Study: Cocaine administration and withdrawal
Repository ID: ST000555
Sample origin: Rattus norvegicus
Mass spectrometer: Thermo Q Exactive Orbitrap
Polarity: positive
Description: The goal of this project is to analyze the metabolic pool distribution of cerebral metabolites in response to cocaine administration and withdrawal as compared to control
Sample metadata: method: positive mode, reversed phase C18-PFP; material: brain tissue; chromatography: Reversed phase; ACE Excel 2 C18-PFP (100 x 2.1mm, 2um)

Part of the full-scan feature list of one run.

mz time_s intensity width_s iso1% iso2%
300.0 153 9.8e4 4 - -
571.9 153 7.9e4 3 - -
599.1 153 6.8e4 4 49 -
582.1 153 6.8e4 2 - -
583.1 153 6.0e4 3 - -
585.9 153 5.4e4 4 - -
643.5 153 5.1e4 3 - -
272.2 153 4.8e4 2 - -
557.6 153 4.7e4 2 - -
648.5 153 4.6e4 4 - -
581.1 153 4.5e4 2 - -
544.1 153 4.5e4 3 - -
565.7 153 4.5e4 2 - -
339.2 153 3.9e4 2 - -
280.1 153 3.7e4 2 - -
517.5 153 3.4e4 2 - -
439.1 153 3.2e4 3 - -
441.1 153 3.2e4 2 - -
285.1 153 3.2e4 3 - -
303.1 153 3.2e4 4 - -
382.2 153 3.1e4 2 - -
271.1 153 3.0e4 6 - -
573.0 153 1.2e5 2 - -
374.8 153 1.1e5 3 41 -
577.0 153 9.7e4 2 - -
577.9 153 8.6e4 2 46 -
658.2 153 7.8e4 3 - -
552.8 153 7.4e4 3 - -
351.2 153 7.0e4 4 - -
584.9 153 5.7e4 3 - -
612.0 153 4.5e4 4 52 -
587.0 153 4.2e4 2 - -
644.1 153 3.9e4 3 46 -
404.2 153 3.9e4 3 - -
538.9 153 3.7e4 2 - -
559.9 153 3.6e4 4 - -
516.8 153 3.5e4 4 - -
728.8 153 3.5e4 2 - -
630.3 153 3.3e4 4 - -
599.8 153 3.2e4 3 - -
588.8 153 3.1e4 3 - -
530.2 153 3.1e4 3 - -
593.6 153 3.0e4 6 - -
597.3 154 1.4e5 3 - -
207.2 154 1.3e5 2 - -
110.2 154 1.3e5 2 13 -
201.3 154 1.2e5 4 - -
589.9 154 8.2e4 3 - -
560.9 154 6.3e4 3 - -
774.6 154 6.2e4 3 - -
372.2 154 6.2e4 2 - -
643.0 154 4.7e4 3 - -
657.2 154 4.7e4 3 - -
445.5 154 4.5e4 3 - -
245.1 154 4.5e4 3 - -
588.1 154 4.0e4 2 - -
790.1 154 3.6e4 3 - -
718.4 154 3.4e4 2 - -
814.2 154 3.3e4 2 - -
315.2 154 3.2e4 4 - -
406.0 154 3.2e4 2 - -
680.6 154 3.2e4 4 - -
613.7 154 3.1e4 3 - -
596.8 154 1.4e5 3 - -
724.0 154 1.2e5 3 - -
316.0 154 1.1e5 2 21 -
367.2 154 1.1e5 2 - -
591.0 154 1.1e5 3 52 -
803.5 154 7.9e4 2 - -
302.1 154 7.4e4 3 - -
483.4 154 5.7e4 4 - -
601.9 154 5.6e4 3 - -
273.1 154 5.0e4 3 - -
593.1 154 4.8e4 3 - -
372.9 154 4.6e4 3 - -
605.0 154 4.4e4 3 - -
614.9 154 4.1e4 2 46 -
611.0 154 4.0e4 3 - -
778.1 154 3.8e4 3 - -
720.9 154 3.7e4 5 72 -
384.2 154 3.7e4 2 - -
671.8 154 3.7e4 5 - -
694.2 154 3.7e4 3 - -
265.3 154 3.7e4 3 - -
736.4 154 3.2e4 4 - -
457.7 154 3.0e4 3 - -
535.9 155 1.3e5 3 30 -
634.1 155 5.5e4 2 56 -
777.3 155 3.6e4 2 79 -
287.1 155 3.4e4 5 - -
341.4 155 3.9e4 2 - -
217.2 155 1.1e5 2 - -
584.1 155 5.9e4 4 - -
318.1 155 4.3e4 2 - -
305.3 155 4.0e4 2 - -
817.6 155 3.5e4 2 - -
908.3 155 3.4e4 3 - -
481.2 156 1.1e5 2 - -
195.1 156 8.6e4 7 - -
182.0 156 4.7e4 8 - -
